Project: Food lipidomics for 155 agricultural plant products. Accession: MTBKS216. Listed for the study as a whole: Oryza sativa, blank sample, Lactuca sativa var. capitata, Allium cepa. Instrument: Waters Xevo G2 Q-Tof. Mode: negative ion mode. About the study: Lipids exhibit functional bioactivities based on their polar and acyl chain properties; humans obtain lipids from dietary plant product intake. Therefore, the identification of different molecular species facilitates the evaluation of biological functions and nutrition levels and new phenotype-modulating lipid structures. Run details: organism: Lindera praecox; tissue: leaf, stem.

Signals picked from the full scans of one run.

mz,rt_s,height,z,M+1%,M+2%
243.898,582,2.0e2,-,-,-
261.890,582,1.7e2,-,-,-
952.504,582,1.5e2,-,-,-
300.202,582,2.1e2,-,-,-
197.808,583,7.1e2,-,-,-
669.446,583,3.3e2,-,-,-
925.844,583,3.2e2,-,-,-
693.438,583,2.6e2,-,-,-
696.467,583,2.4e2,1,62,-
824.784,583,5.2e2,-,-,-
101.932,584,1.3e2,-,-,-
1028.858,584,4.3e2,-,-,-
144.882,584,4.0e2,-,-,-
583.511,585,2.7e2,-,-,-
146.963,585,5.3e2,-,-,-
195.812,585,3.6e2,-,-,-
1005.848,585,2.0e2,-,-,-
124.048,585,2.0e2,-,-,-
221.845,585,2.0e2,-,-,-
168.989,585,1.8e2,-,-,-
199.805,586,2.3e2,-,-,-
691.421,586,1.3e2,-,-,-
696.464,586,2.9e2,-,-,-
1129.928,586,2.3e2,-,-,-
491.355,586,1.7e2,-,-,-
299.202,586,6.9e2,-,-,-
1089.999,586,2.2e2,-,-,-
142.886,586,2.0e2,-,-,-
1091.028,586,1.8e2,-,-,-
243.898,586,1.8e2,-,-,-
320.719,586,1.8e2,-,-,-
101.935,586,1.5e2,-,-,-
293.178,586,1.4e2,-,-,-
824.785,587,6.0e2,-,-,-
1029.864,587,4.9e2,-,-,-
825.799,587,2.4e2,-,-,-
159.978,587,2.2e2,-,-,-
697.479,587,1.4e2,-,-,-
1101.907,587,7.7e2,-,-,-
322.711,587,4.0e2,-,-,-
